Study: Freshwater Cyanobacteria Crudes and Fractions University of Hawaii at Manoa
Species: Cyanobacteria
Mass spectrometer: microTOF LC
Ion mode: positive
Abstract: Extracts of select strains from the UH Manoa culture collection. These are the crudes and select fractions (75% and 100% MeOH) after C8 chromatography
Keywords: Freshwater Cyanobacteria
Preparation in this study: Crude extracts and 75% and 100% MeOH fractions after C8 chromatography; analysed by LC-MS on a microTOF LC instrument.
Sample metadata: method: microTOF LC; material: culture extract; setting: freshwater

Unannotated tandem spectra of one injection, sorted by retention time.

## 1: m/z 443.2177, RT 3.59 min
443.2113 ... 1000
413.2067 ... 242
408.1729 ... 91
395.0409 ... 91
390.8457 ... 108
384.9576 ... 121
384.1825 ... 167
383.7953 ... 98
382.1611 ... 95
381.1840 ... 183
378.7790 ... 91
377.8367 ... 118
370.1566 ... 88
361.1760 ... 108
355.8332 ... 101
351.1730 ... 160
327.8178 ... 108
325.8127 ... 101
311.8812 ... 95
308.9499 ... 105
305.1298 ... 131
300.9054 ... 121
296.8356 ... 105
294.9058 ... 91
294.8292 ... 88
287.8332 ... 95
283.1479 ... 91
259.9969 ... 111
255.9967 ... 180
247.8822 ... 98
244.8905 ... 98
242.1648 ... 95
226.9081 ... 114
208.0545 ... 98
207.0880 ... 193
177.0847 ... 163

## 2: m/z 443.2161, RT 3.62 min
443.2202 ... 1000
440.2017 ... 96
414.2150 ... 86
413.2048 ... 159
411.1721 ... 111
397.1723 ... 92
389.8508 ... 108
384.2075 ... 146
383.1961 ... 127
382.0739 ... 102
381.1891 ... 354
379.0148 ... 76
378.9155 ... 127
367.6712 ... 105
362.3491 ... 108
353.3535 ... 115
353.1738 ... 86
352.8145 ... 80
350.8177 ... 80
349.1601 ... 92
348.8266 ... 134
344.1989 ... 105
335.3628 ... 80
333.8258 ... 140
325.0307 ... 99
321.3978 ... 76
314.8489 ... 86
314.3289 ... 111
303.1019 ... 143
290.9056 ... 153
283.1158 ... 89
271.9193 ... 111
257.1199 ... 83
253.9203 ... 96
247.9927 ... 80
245.1100 ... 80

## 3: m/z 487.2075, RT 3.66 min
487.2127 ... 341
470.3797 ... 159
451.8601 ... 165
448.8214 ... 236
447.8654 ... 302
446.8589 ... 846
429.8411 ... 269
428.8489 ... 1000
427.8381 ... 176
425.1562 ... 242
422.1479 ... 214
421.8337 ... 170
410.8372 ... 643
392.8421 ... 198
388.8604 ... 165
382.3480 ... 159
375.8321 ... 165
374.8172 ... 500
372.7982 ... 352
368.8764 ... 385
359.1527 ... 170
356.0427 ... 165
350.8801 ... 242
339.3788 ... 192
332.8672 ... 352
329.3315 ... 165
314.8495 ... 220
307.3720 ... 159
303.1509 ... 176
301.9091 ... 176
291.8486 ... 159
289.9785 ... 253
281.1670 ... 165
271.9235 ... 220
232.9298 ... 198
198.0542 ... 198

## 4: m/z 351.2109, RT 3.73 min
351.2117 ... 1000
349.1866 ... 174
348.1126 ... 85
333.1834 ... 79
331.3707 ... 110
330.8951 ... 113
328.9499 ... 104
325.1036 ... 91
320.9180 ... 107
312.9290 ... 85
305.1632 ... 85
303.8839 ... 82
303.1066 ... 82
302.8735 ... 76
299.3449 ... 107
289.0750 ... 110
286.8931 ... 76
284.9052 ... 94
281.8943 ... 98
280.9854 ... 82
280.9061 ... 162
267.0054 ... 82
263.8897 ... 85
251.1952 ... 82
250.8887 ... 88
247.8658 ... 125
245.0701 ... 73
244.9208 ... 76
241.0649 ... 82
236.0731 ... 98
234.8504 ... 107
233.0077 ... 82
228.9098 ... 82
223.9316 ... 122
205.9177 ... 110
187.9067 ... 122

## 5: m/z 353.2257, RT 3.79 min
353.2274 ... 1000
351.2043 ... 325
345.0390 ... 133
339.3906 ... 177
336.8883 ... 138
335.8065 ... 138
335.7131 ... 163
333.1717 ... 143
330.8835 ... 182
325.1227 ... 118
324.0890 ... 158
312.9267 ... 177
308.8998 ... 305
297.0992 ... 128
296.7258 ... 118
294.9058 ... 138
294.2537 ... 148
293.1132 ... 153
291.8813 ... 202
288.8507 ... 172
288.0820 ... 118
283.8564 ... 158
283.0300 ... 153
276.8971 ... 158
276.2186 ... 123
269.8985 ... 167
268.9600 ... 148
266.8596 ... 163
262.8345 ... 118
260.8643 ... 246
255.8902 ... 123
232.8617 ... 177
226.8889 ... 177
223.0929 ... 128
222.9406 ... 133
221.1359 ... 153

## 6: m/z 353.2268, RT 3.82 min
353.2244 ... 1000
351.2034 ... 135
349.9705 ... 63
334.1731 ... 80
328.0256 ... 63
314.8829 ... 76
312.8163 ... 61
312.1337 ... 61
308.9125 ... 85
306.9922 ... 52
294.2303 ... 89
290.8915 ... 54
288.9374 ... 52
287.1199 ... 52
285.9329 ... 65
284.8776 ... 52
280.1205 ... 65
277.0881 ... 63
276.9094 ... 128
275.1391 ... 67
274.2094 ... 65
271.0832 ... 54
270.0871 ... 56
269.8985 ... 59
269.0997 ... 126
261.9362 ... 85
260.9802 ... 52
258.9027 ... 128
256.8746 ... 52
255.0694 ... 54
252.9157 ... 59
245.8763 ... 78
244.9803 ... 69
236.8769 ... 59
189.0707 ... 56
185.9283 ... 52

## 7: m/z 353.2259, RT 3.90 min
353.2252 ... 1000
351.2094 ... 467
333.1136 ... 150
332.2183 ... 133
331.1966 ... 150
331.0110 ... 122
330.8875 ... 144
329.9127 ... 206
325.0996 ... 144
315.2110 ... 178
312.9177 ... 139
307.9870 ... 178
305.0407 ... 133
300.9463 ... 139
297.1212 ... 133
294.9153 ... 267
294.8182 ... 189
293.7138 ... 256
291.9140 ... 239
286.0731 ... 200
285.3512 ... 156
284.3506 ... 194
283.8671 ... 161
279.8858 ... 156
276.9007 ... 172
272.8915 ... 328
267.3284 ... 183
265.8817 ... 217
262.9172 ... 122
258.9015 ... 172
255.1102 ... 144
253.1286 ... 156
242.9392 ... 156
236.8769 ... 217
206.8793 ... 144
201.0348 ... 161

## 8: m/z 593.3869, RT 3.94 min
593.3791 ... 1000
591.3130 ... 125
575.4019 ... 161
575.2490 ... 106
574.7751 ... 106
561.1937 ... 118
544.0808 ... 102
535.5500 ... 106
528.0969 ... 114
508.7648 ... 153
506.2517 ... 102
500.0888 ... 118
471.2301 ... 137
467.7428 ... 114
459.7262 ... 137
451.1172 ... 157
446.9547 ... 102
440.4424 ... 133
437.8109 ... 133
430.6909 ... 145
429.8405 ... 125
411.9550 ... 122
400.8668 ... 125
399.7682 ... 114
374.8441 ... 114
363.8310 ... 94
360.4344 ... 125
350.0182 ... 157
305.3748 ... 129
291.1629 ... 106
286.3427 ... 133
278.1396 ... 110
268.0898 ... 118
264.0761 ... 110
245.8690 ... 149
227.0810 ... 102

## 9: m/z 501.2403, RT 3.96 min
501.2384 ... 1000
491.5581 ... 121
464.2339 ... 107
447.9660 ... 100
441.3794 ... 100
429.1180 ... 124
427.0869 ... 162
422.2920 ... 100
422.1086 ... 131
411.1791 ... 103
410.9206 ... 103
409.1780 ... 124
408.8042 ... 103
406.8346 ... 110
394.2938 ... 110
393.2312 ... 103
383.8452 ... 138
382.1237 ... 172
370.0708 ... 100
361.8882 ... 128
357.8613 ... 110
350.9013 ... 128
336.8704 ... 107
335.8650 ... 114
332.8344 ... 152
327.1142 ... 135
323.3893 ... 121
290.1197 ... 117
289.8917 ... 114
287.0929 ... 117
285.0928 ... 107
284.8560 ... 114
279.2250 ... 121
251.0235 ... 121
240.1058 ... 121
224.0747 ... 110

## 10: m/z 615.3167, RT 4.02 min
613.2234 ... 940
595.2107 ... 600
555.5300 ... 620
527.2037 ... 800
524.2512 ... 620
519.5911 ... 680
517.7578 ... 560
516.4283 ... 620
506.9834 ... 500
505.0906 ... 620
503.1298 ... 640
502.7788 ... 660
501.4583 ... 700
498.1662 ... 540
493.1565 ... 540
492.3184 ... 620
488.0594 ... 660
456.3156 ... 620
453.0398 ... 660
432.3329 ... 560
414.1186 ... 560
410.8431 ... 660
408.2759 ... 480
399.2585 ... 500
398.1638 ... 1000
392.3469 ... 760
375.8074 ... 680
367.1458 ... 740
350.1971 ... 540
332.8111 ... 500
321.9008 ... 880
312.8388 ... 800
299.0142 ... 660
276.0492 ... 920
255.8744 ... 720
244.9603 ... 500

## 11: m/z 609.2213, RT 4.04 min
609.2214 ... 670
607.3625 ... 139
607.1830 ... 127
592.2158 ... 319
591.2126 ... 1000
574.2098 ... 80
573.1890 ... 202
552.7614 ... 116
526.2820 ... 94
494.0771 ... 127
493.1423 ... 122
492.8607 ... 78
476.7787 ... 83
472.2618 ... 75
470.2829 ... 89
449.8163 ... 91
448.2494 ... 91
436.7845 ... 94
435.8391 ... 80
434.7670 ... 100
426.9552 ... 91
426.2574 ... 86
416.8212 ... 83
411.7869 ... 91
400.3292 ... 89
391.8041 ... 78
375.0222 ... 130
371.8388 ... 89
349.8990 ... 105
309.1685 ... 158
300.9814 ... 108
282.9737 ... 166
271.9235 ... 89
264.9661 ... 211
253.1083 ... 89
214.9517 ... 94

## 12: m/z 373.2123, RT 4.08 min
364.8774 ... 283
354.8883 ... 1000
348.8862 ... 303
341.8612 ... 333
327.9817 ... 354
314.9055 ... 354
313.0418 ... 273
310.9587 ... 303
309.0955 ... 283
301.0348 ... 384
300.0070 ... 333
291.9357 ... 273
290.9608 ... 293
288.9915 ... 313
287.8440 ... 344
281.1456 ... 414
272.8866 ... 303
270.9565 ... 273
268.9882 ... 283
267.8394 ... 313
267.0367 ... 293
265.9374 ... 364
264.0658 ... 384
263.9001 ... 384
256.9564 ... 364
247.9363 ... 344
245.9457 ... 303
243.9337 ... 677

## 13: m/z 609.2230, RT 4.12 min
609.2219 ... 424
607.3577 ... 351
607.2043 ... 1000
603.1921 ... 232
591.2070 ... 384
524.8352 ... 205
521.0015 ... 219
516.7657 ... 238
512.7409 ... 185
504.7898 ... 192
454.8189 ... 192
451.7517 ... 205
418.2800 ... 185
415.1050 ... 252
412.8742 ... 311
410.0811 ... 205
398.4183 ... 185
398.1257 ... 192
390.3418 ... 212
362.3855 ... 192
353.8210 ... 245
351.1760 ... 324
343.8205 ... 199
343.1715 ... 404
332.0739 ... 232
309.1628 ... 179
291.1629 ... 232
284.9851 ... 311
283.8924 ... 265
282.9712 ... 199
282.1834 ... 219
264.9781 ... 338
235.0262 ... 219
225.0873 ... 252
206.9618 ... 225
176.0582 ... 179

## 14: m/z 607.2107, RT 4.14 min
607.2021 ... 1000
605.1820 ... 198
603.7558 ... 238
591.2228 ... 333
577.6671 ... 206
560.2537 ... 325
549.0583 ... 198
547.1779 ... 349
540.8590 ... 302
515.5739 ... 246
505.1622 ... 198
502.4151 ... 294
499.2481 ... 238
497.2223 ... 254
490.1035 ... 246
485.2750 ... 206
468.7787 ... 246
430.0429 ... 278
401.2037 ... 270
398.3674 ... 254
391.8546 ... 190
372.7859 ... 206
344.1161 ... 254
343.1786 ... 381
336.1454 ... 238
332.8693 ... 222
330.0144 ... 270
310.1948 ... 238
309.9142 ... 246
307.1486 ... 230
300.9944 ... 222
289.1758 ... 222
274.8748 ... 254
264.9611 ... 198
253.1793 ... 222
253.0374 ... 198

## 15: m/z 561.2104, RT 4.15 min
544.1998 ... 182
529.7535 ... 200
515.2556 ... 177
511.1111 ... 206
502.5580 ... 247
500.4310 ... 224
490.3999 ... 224
487.1728 ... 259
478.1816 ... 218
470.1862 ... 224
469.1620 ... 1000
465.4708 ... 224
454.0925 ... 182
451.1652 ... 394
432.1871 ... 182
427.8513 ... 259
423.0390 ... 235
410.8509 ... 206
391.8419 ... 177
370.3161 ... 200
362.8832 ... 200
358.8629 ... 218
334.8610 ... 294
334.1498 ... 188
333.1574 ... 229
327.0219 ... 194
316.8428 ... 188
312.8839 ... 165
308.1325 ... 218
301.9091 ... 182
293.1678 ... 182
283.8885 ... 177
253.9102 ... 259
236.1808 ... 200
184.0123 ... 171
72.9952 ... 306

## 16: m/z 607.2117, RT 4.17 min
607.2165 ... 1000
604.6960 ... 246
591.2106 ... 296
586.9890 ... 253
568.2375 ... 239
549.9849 ... 232
546.0751 ... 303
545.8367 ... 260
532.1330 ... 211
513.7952 ... 232
513.5206 ... 211
507.0695 ... 260
471.0435 ... 232
453.1383 ... 211
446.2505 ... 232
442.8806 ... 232
438.2056 ... 204
436.8111 ... 232
434.1108 ... 246
429.8578 ... 232
424.5088 ... 253
407.8510 ... 260
399.2840 ... 260
375.0169 ... 324
365.9254 ... 260
348.0651 ... 359
344.1042 ... 232
335.1389 ... 218
330.9614 ... 232
326.1694 ... 246
325.1634 ... 408
310.9138 ... 246
307.1486 ... 296
282.9721 ... 268
282.0763 ... 197
213.1238 ... 239

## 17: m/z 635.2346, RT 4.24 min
635.2416 ... 673
629.6686 ... 134
618.2299 ... 576
617.2238 ... 1000
599.2097 ... 171
596.2298 ... 143
572.7596 ... 129
555.8306 ... 138
550.1792 ... 129
542.9216 ... 157
536.7012 ... 147
525.3026 ... 157
497.7679 ... 157
493.1511 ... 152
485.8509 ... 143
479.7860 ... 134
474.8665 ... 157
456.7650 ... 184
443.1624 ... 147
442.1029 ... 138
435.1606 ... 143
407.2267 ... 235
397.8332 ... 171
392.8197 ... 203
375.0221 ... 138
353.1938 ... 300
335.3278 ... 147
335.1901 ... 249
319.3440 ... 152
317.1771 ... 359
301.0041 ... 203
282.9763 ... 166
269.1032 ... 171
264.9719 ... 244
216.9658 ... 143
138.9461 ... 124

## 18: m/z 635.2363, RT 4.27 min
635.2347 ... 964
633.3644 ... 243
633.2148 ... 225
618.2365 ... 503
617.2267 ... 1000
615.2192 ... 361
613.6955 ... 195
611.5339 ... 243
609.8169 ... 172
586.2170 ... 183
568.2527 ... 183
544.0065 ... 225
537.3956 ... 278
536.6570 ... 231
499.1342 ... 201
486.1601 ... 278
481.8267 ... 166
466.2550 ... 172
465.3058 ... 189
443.8336 ... 166
437.0261 ... 172
421.0092 ... 166
381.0777 ... 183
375.0293 ... 219
373.0661 ... 225
357.0238 ... 172
353.1977 ... 183
335.1840 ... 266
320.6782 ... 189
317.1720 ... 302
282.9787 ... 296
279.1398 ... 166
264.9653 ... 201
258.9733 ... 177
255.9865 ... 160
220.0565 ... 237

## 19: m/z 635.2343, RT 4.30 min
635.2322 ... 606
633.2155 ... 108
619.2359 ... 102
618.2302 ... 275
617.2241 ... 1000
615.2255 ... 115
599.2360 ... 65
588.2870 ... 73
581.7958 ... 69
566.8860 ... 73
565.2631 ... 63
557.2108 ... 138
546.4922 ... 75
523.1863 ... 69
505.6064 ... 67
497.1850 ... 60
482.5126 ... 60
446.8469 ... 90
428.8441 ... 62
422.1086 ... 71
412.8612 ... 62
391.8600 ... 81
391.2063 ... 108
378.1714 ... 60
357.0056 ... 83
344.6839 ... 63
343.8796 ... 67
335.1858 ... 315
317.1638 ... 77
300.9882 ... 215
282.9758 ... 142
264.9695 ... 214
246.9575 ... 83
244.8705 ... 60
236.1318 ... 67
228.9580 ... 67

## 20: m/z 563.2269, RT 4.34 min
563.2303 ... 400
558.2830 ... 261
545.5836 ... 270
542.1759 ... 270
536.8342 ... 296
496.2899 ... 270
490.1882 ... 530
489.1815 ... 400
475.1419 ... 296
472.1553 ... 348
471.1769 ... 1000
463.2729 ... 304
461.8882 ... 365
457.0943 ... 391
456.2807 ... 296
453.1632 ... 435
445.8234 ... 296
436.5082 ... 270
426.8366 ... 278
406.8731 ... 261
403.1912 ... 270
390.9844 ... 278
360.3860 ... 296
359.9747 ... 443
358.1146 ... 296
353.2038 ... 374
335.1790 ... 322
321.6721 ... 287
318.8658 ... 304
317.1745 ... 330
291.1194 ... 330
287.3467 ... 261
268.0690 ... 270
262.9276 ... 270
251.0841 ... 278
243.1677 ... 252

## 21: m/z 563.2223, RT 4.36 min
560.8011 ... 166
550.7775 ... 166
511.7887 ... 298
494.4172 ... 171
491.2652 ... 146
488.2143 ... 181
483.8017 ... 161
472.1814 ... 176
471.1823 ... 1000
459.0430 ... 200
457.3238 ... 181
453.1693 ... 317
449.1746 ... 141
448.8569 ... 151
446.8680 ... 156
425.1581 ... 176
417.8890 ... 210
417.1596 ... 200
416.9774 ... 156
413.1203 ... 210
394.9902 ... 161
383.8078 ... 156
382.7969 ... 166
361.1246 ... 156
359.1407 ... 185
354.3727 ... 156
345.0272 ... 141
336.1892 ... 141
335.1823 ... 346
332.8809 ... 210
331.1618 ... 151
322.8852 ... 176
294.8948 ... 137
292.9059 ... 141
210.9610 ... 146
192.9585 ... 219

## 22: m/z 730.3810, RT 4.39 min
730.3847 ... 1000
714.9796 ... 94
695.3610 ... 92
686.3803 ... 113
683.5275 ... 87
644.3361 ... 89
643.8491 ... 325
643.3491 ... 491
642.8455 ... 588
634.3233 ... 176
633.8302 ... 126
607.8182 ... 247
607.3141 ... 123
606.8115 ... 412
598.2954 ... 139
593.2572 ... 97
579.3690 ... 97
569.7277 ... 94
567.2654 ... 87
535.8115 ... 87
522.7490 ... 92
519.9980 ... 94
515.7621 ... 89
514.1998 ... 84
463.7670 ... 97
462.1622 ... 84
451.1964 ... 84
447.2108 ... 89
446.7175 ... 92
428.2206 ... 89
417.2247 ... 105
407.1947 ... 94
396.1820 ... 87
353.4014 ... 113
346.1649 ... 113
303.8284 ... 84

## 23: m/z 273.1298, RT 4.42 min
271.1357 ... 185
269.9090 ... 285
268.0794 ... 277
262.9172 ... 331
259.0964 ... 54
255.1814 ... 185
253.9203 ... 185
253.2199 ... 69
253.0537 ... 215
248.8266 ... 100
242.9292 ... 269
240.9957 ... 69
236.9456 ... 131
234.9540 ... 1000
234.8699 ... 69
234.7917 ... 54
234.2256 ... 54
234.0890 ... 85
220.8989 ... 200
216.9362 ... 584
200.9444 ... 292
198.9276 ... 246
198.7635 ... 69
191.8772 ... 223
185.9109 ... 254
183.8999 ... 208
180.9125 ... 338
170.9198 ... 92

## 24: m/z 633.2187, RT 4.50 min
633.2221 ... 1000
630.3146 ... 200
625.7239 ... 144
619.2487 ... 205
617.2413 ... 456
604.6960 ... 177
587.3751 ... 153
574.7598 ... 195
556.7628 ... 149
550.8522 ... 140
548.7597 ... 181
534.1937 ... 167
520.8851 ... 181
516.8050 ... 135
513.5351 ... 135
493.1707 ... 153
490.8800 ... 172
488.3834 ... 140
469.4815 ... 153
448.7935 ... 228
447.9930 ... 200
443.9813 ... 153
409.2167 ... 172
397.8586 ... 200
355.2012 ... 237
351.1760 ... 153
333.1693 ... 209
304.8849 ... 135
303.8617 ... 172
303.0955 ... 140
285.1251 ... 172
282.9899 ... 158
264.9777 ... 144
255.8744 ... 149
181.0154 ... 140
173.0767 ... 186

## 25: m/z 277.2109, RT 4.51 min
261.9259 ... 135
260.9467 ... 49
258.9426 ... 73
254.9520 ... 110
252.9536 ... 188
252.1053 ... 131
249.8331 ... 94
247.9224 ... 147
244.8905 ... 33
242.8994 ... 159
241.9367 ... 98
239.0304 ... 53
236.9456 ... 45
236.8376 ... 114
236.1514 ... 41
235.9458 ... 65
235.2022 ... 53
234.9514 ... 1000
233.9330 ... 86
228.9291 ... 110
226.1406 ... 33
221.9044 ... 139
217.9379 ... 98
216.9412 ... 167
215.1013 ... 147
212.9191 ... 82
208.9198 ... 82
199.9336 ... 82
199.8705 ... 139
198.9274 ... 796
197.0910 ... 106
185.9023 ... 78
184.0037 ... 57
182.9158 ... 118
180.9125 ... 69
56.9764 ... 69

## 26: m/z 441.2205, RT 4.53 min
434.1772 ... 950
422.8555 ... 625
395.1043 ... 600
382.8967 ... 675
379.9088 ... 750
370.8806 ... 700
369.8869 ... 700
363.1140 ... 650
358.8146 ... 950
350.8774 ... 650
350.1255 ... 900
347.1024 ... 1000
342.8283 ... 950
340.8130 ... 825
340.1426 ... 925
339.1557 ... 750
337.2215 ... 600
328.3836 ... 800
315.9244 ... 850
314.8489 ... 950
311.1498 ... 675
306.9028 ... 925
297.8799 ... 725
296.1989 ... 725
295.1138 ... 850
293.3097 ... 750
291.1956 ... 750
287.8657 ... 775
286.8607 ... 700
278.8417 ... 850
273.1232 ... 775
265.0819 ... 675
264.9159 ... 750
251.0942 ... 650
245.8690 ... 825
217.1536 ... 800

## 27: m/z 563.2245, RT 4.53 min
561.2000 ... 156
560.0466 ... 143
559.9108 ... 143
534.7242 ... 143
505.1714 ... 147
491.2897 ... 139
489.1743 ... 286
488.1721 ... 212
487.1822 ... 407
472.8438 ... 147
472.1748 ... 268
471.1788 ... 1000
469.1691 ... 186
454.2889 ... 151
453.1719 ... 143
445.0700 ... 165
444.9221 ... 151
438.8385 ... 134
426.1521 ... 143
420.8000 ... 143
372.9828 ... 143
372.8545 ... 147
362.8600 ... 147
351.1816 ... 173
339.9662 ... 147
339.0970 ... 147
338.7919 ... 134
333.1717 ... 139
313.1320 ... 139
308.0989 ... 173
271.1567 ... 134
228.9801 ... 134
215.0639 ... 173
214.9237 ... 147
166.9264 ... 143
156.0327 ... 208

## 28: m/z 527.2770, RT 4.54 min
527.2795 ... 1000
518.7487 ... 59
514.4311 ... 79
491.1342 ... 97
485.6964 ... 52
475.7870 ... 56
473.8146 ... 59
468.6669 ... 50
468.5152 ... 100
454.2224 ... 65
452.8498 ... 66
446.8502 ... 52
445.9849 ... 48
433.8850 ... 54
432.7704 ... 57
431.0349 ... 54
428.7220 ... 61
422.8555 ... 59
414.7934 ... 48
403.1528 ... 56
400.0359 ... 52
384.1450 ... 56
381.3640 ... 59
376.1658 ... 59
367.1887 ... 79
365.2307 ... 65
364.8653 ... 63
359.2132 ... 63
331.8931 ... 48
329.1871 ... 59
323.8710 ... 59
304.9628 ... 56
301.2228 ... 48
281.0708 ... 56
258.1635 ... 48
140.0528 ... 56

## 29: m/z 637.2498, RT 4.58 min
637.2509 ... 695
635.2271 ... 145
634.2157 ... 77
633.2771 ... 97
621.2389 ... 89
620.2454 ... 444
619.2431 ... 1000
618.2322 ... 59
516.0372 ... 59
481.0435 ... 52
464.8745 ... 103
446.8627 ... 66
444.8414 ... 63
401.4651 ... 60
400.8523 ... 55
393.2165 ... 80
381.7873 ... 52
373.2537 ... 52
364.3784 ... 55
357.1863 ... 55
357.0214 ... 82
353.2456 ... 52
339.2182 ... 74
339.0031 ... 82
337.1951 ... 240
319.1945 ... 72
300.9847 ... 120
282.9772 ... 208
270.9888 ... 69
267.1826 ... 54
264.9708 ... 123
253.9102 ... 62
246.9639 ... 168
243.0683 ... 52
240.9660 ... 79
228.9406 ... 57

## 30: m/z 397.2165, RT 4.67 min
397.2146 ... 1000
388.8571 ... 185
371.1876 ... 201
356.8972 ... 130
356.0307 ... 185
353.8689 ... 163
353.1857 ... 158
348.2078 ... 136
336.8704 ... 141
332.2183 ... 174
331.2083 ... 397
330.3735 ... 190
327.8871 ... 207
326.1925 ... 152
323.3435 ... 174
322.8852 ... 163
318.8658 ... 147
315.1544 ... 212
314.9281 ... 152
313.9447 ... 158
313.1926 ... 158
310.8126 ... 174
303.1953 ... 196
303.0955 ... 147
295.1905 ... 190
290.8367 ... 228
287.9630 ... 136
286.9363 ... 136
260.8746 ... 201
259.9180 ... 158
255.0185 ... 125
246.9598 ... 125
246.0690 ... 125
245.8690 ... 158
245.0800 ... 125
235.0947 ... 141

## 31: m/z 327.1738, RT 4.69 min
327.1755 ... 1000
317.1493 ... 113
308.9186 ... 251
298.7497 ... 39
296.3306 ... 54
284.2431 ... 44
280.8785 ... 163
278.9481 ... 123
276.9501 ... 158
276.1127 ... 118
269.2183 ... 39
268.2673 ... 128
264.9366 ... 123
263.9001 ... 64
262.9586 ... 108
262.1735 ... 34
254.7641 ... 74
247.2303 ... 94
246.8596 ... 202
245.8890 ... 118
245.1898 ... 94
242.9491 ... 286
239.0895 ... 108
234.0890 ... 118
219.8580 ... 182
208.8829 ... 143
203.8555 ... 153
182.0890 ... 123
176.9390 ... 118
172.8671 ... 39
145.0839 ... 207
140.1358 ... 113

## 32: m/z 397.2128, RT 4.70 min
397.2163 ... 1000
395.2740 ... 170
392.8900 ... 155
379.8834 ... 366
377.2175 ... 139
373.8944 ... 196
353.1857 ... 155
349.1601 ... 175
346.8599 ... 144
336.8857 ... 150
335.8766 ... 134
334.1731 ... 134
332.2183 ... 175
331.2073 ... 314
330.8719 ... 144
320.2332 ... 134
317.1039 ... 201
316.9790 ... 150
314.2045 ... 139
313.2787 ... 155
302.1529 ... 139
293.8558 ... 144
290.1848 ... 150
289.9134 ... 175
279.1505 ... 211
275.8480 ... 191
263.0309 ... 150
262.9172 ... 186
256.9564 ... 155
238.9318 ... 144
234.1475 ... 139
230.1557 ... 201
227.0714 ... 134
225.0778 ... 134
200.9082 ... 196
197.1223 ... 129

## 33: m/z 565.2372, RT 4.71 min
547.2198 ... 363
535.1370 ... 179
522.5741 ... 149
509.0380 ... 164
475.1746 ... 179
474.2027 ... 194
473.1935 ... 1000
464.8384 ... 224
458.4013 ... 164
455.1830 ... 343
445.0700 ... 139
443.9545 ... 164
428.8408 ... 179
415.1700 ... 134
412.3433 ... 204
410.1070 ... 139
403.2680 ... 174
401.2863 ... 134
399.1693 ... 204
390.8896 ... 154
382.9466 ... 194
371.8388 ... 159
360.2166 ... 144
357.7045 ... 164
347.0431 ... 149
337.2045 ... 254
333.8120 ... 323
325.1227 ... 134
319.1888 ... 199
294.9058 ... 139
284.8991 ... 159
254.0930 ... 144
246.9898 ... 134
210.9610 ... 139
176.9814 ... 174
150.8293 ... 209

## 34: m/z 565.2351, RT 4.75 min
563.1282 ... 141
524.2052 ... 119
501.8009 ... 134
494.1026 ... 130
491.2086 ... 282
489.1824 ... 227
486.6521 ... 152
475.0365 ... 141
474.1936 ... 249
473.1934 ... 1000
471.5141 ... 149
471.1773 ... 119
463.1443 ... 115
455.1867 ... 338
452.1436 ... 134
441.7812 ... 112
437.3575 ... 119
436.3183 ... 123
430.8410 ... 119
429.8578 ... 130
423.8260 ... 112
418.7495 ... 145
410.8279 ... 149
391.8798 ... 115
364.9505 ... 134
357.1863 ... 119
354.8649 ... 112
334.8416 ... 112
317.0698 ... 126
316.0490 ... 138
305.0741 ... 141
301.9091 ... 108
273.1548 ... 119
240.1750 ... 138
217.0315 ... 112
181.0583 ... 167

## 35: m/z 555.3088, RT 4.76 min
555.3062 ... 1000
553.2905 ... 410
552.2745 ... 231
522.7635 ... 179
501.2156 ... 175
492.2509 ... 146
481.0155 ... 141
478.9625 ... 141
478.8091 ... 170
473.6620 ... 146
473.0656 ... 184
461.1076 ... 137
460.3277 ... 132
457.9920 ... 151
456.3156 ... 151
452.0905 ... 141
451.1376 ... 151
441.7679 ... 156
430.9820 ... 156
429.2765 ... 137
420.8261 ... 141
403.1272 ... 226
393.0164 ... 165
367.2191 ... 156
361.1125 ... 264
355.8503 ... 170
354.0248 ... 203
353.1977 ... 137
343.8087 ... 184
341.0955 ... 193
340.1089 ... 141
335.8182 ... 292
307.8864 ... 137
294.0416 ... 151
278.2246 ... 156
247.9525 ... 151

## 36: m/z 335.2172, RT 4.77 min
333.2103 ... 161
325.0996 ... 168
317.9330 ... 206
312.9258 ... 562
308.9050 ... 316
306.9028 ... 206
305.2189 ... 135
301.9202 ... 297
300.9573 ... 135
298.8929 ... 148
296.2319 ... 258
295.9204 ... 335
294.9131 ... 1000
292.8892 ... 161
291.9031 ... 232
288.8940 ... 232
283.0514 ... 129
279.1078 ... 142
276.8906 ... 316
276.1763 ... 187
262.1425 ... 174
260.8823 ... 155
258.8852 ... 219
256.8951 ... 135
253.8594 ... 181
250.8720 ... 187
246.9598 ... 174
240.9857 ... 135
240.8967 ... 252
239.0797 ... 155
234.8992 ... 200
225.8627 ... 187
214.9984 ... 129
195.9159 ... 174
180.9639 ... 155
172.1053 ... 148

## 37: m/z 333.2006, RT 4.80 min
333.1982 ... 507
331.1993 ... 382
322.3928 ... 257
317.9217 ... 198
313.2029 ... 184
312.0951 ... 213
308.9050 ... 191
306.8246 ... 184
300.6699 ... 228
299.9011 ... 331
298.8929 ... 198
295.9247 ... 257
294.9126 ... 1000
293.0478 ... 228
291.8922 ... 206
290.8995 ... 463
283.9100 ... 287
281.1884 ... 198
277.9057 ... 279
276.9926 ... 177
276.6956 ... 221
272.8781 ... 427
272.2495 ... 184
269.9130 ... 287
267.9124 ... 184
262.0291 ... 235
261.9052 ... 213
258.8951 ... 441
255.8744 ... 235
254.8761 ... 184
247.8622 ... 169
241.8970 ... 198
233.8940 ... 184
219.0176 ... 235
196.8897 ... 162
192.0803 ... 154

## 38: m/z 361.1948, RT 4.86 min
361.1932 ... 1000
343.1840 ... 78
338.9171 ... 63
337.2683 ... 92
331.1857 ... 173
321.1807 ... 66
320.8723 ... 83
320.1545 ... 265
319.1678 ... 158
316.9150 ... 107
310.8913 ... 66
308.9072 ... 144
301.8818 ... 85
301.2228 ... 88
300.8910 ... 73
297.9019 ... 88
294.8839 ... 71
293.1351 ... 73
290.9063 ... 117
285.8575 ... 66
282.8934 ... 68
276.3352 ... 68
275.8723 ... 97
263.8794 ... 90
262.9069 ... 100
260.8996 ... 90
256.9532 ... 85
254.0016 ... 66
253.9078 ... 73
251.9131 ... 80
242.8994 ... 97
240.2343 ... 71
238.8727 ... 61
202.9555 ... 100
189.0006 ... 75
176.2021 ... 85

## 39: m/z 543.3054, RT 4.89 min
543.3048 ... 1000
541.2808 ... 60
511.2868 ... 68
481.7987 ... 53
477.4710 ... 61
467.7704 ... 47
464.8796 ... 60
464.6872 ... 60
443.8336 ... 50
439.1591 ... 60
431.4983 ... 56
428.8363 ... 50
425.1979 ... 47
413.0555 ... 47
410.8284 ... 47
407.8297 ... 52
407.3362 ... 53
404.3312 ... 55
393.8256 ... 53
381.1780 ... 56
380.8413 ... 56
371.8548 ... 58
361.3669 ... 63
359.8054 ... 52
356.1389 ... 48
352.0876 ... 56
351.0088 ... 47
332.3926 ... 69
323.8366 ... 60
315.8451 ... 60
315.3863 ... 58
270.0976 ... 47
258.0919 ... 56
249.0780 ... 48
236.1221 ... 45
178.0090 ... 52

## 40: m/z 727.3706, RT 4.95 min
727.3760 ... 1000
725.2133 ... 53
724.8827 ... 44
701.9624 ... 56
695.3616 ... 61
663.3136 ... 38
622.3154 ... 48
618.2519 ... 40
605.6839 ... 46
577.7897 ... 46
574.0571 ... 53
566.7039 ... 40
556.1206 ... 44
549.7606 ... 41
540.2217 ... 40
526.2089 ... 43
497.1424 ... 38
488.8061 ... 41
474.8976 ... 39
473.6620 ... 38
465.1958 ... 37
451.1422 ... 54
429.3162 ... 41
418.1627 ... 43
413.2069 ... 35
403.8058 ... 35
369.1752 ... 95
361.1125 ... 38
353.1618 ... 54
343.1707 ... 35
338.1635 ... 44
337.1606 ... 147
333.2066 ... 38
324.0890 ... 45
310.1531 ... 76
308.9387 ... 41
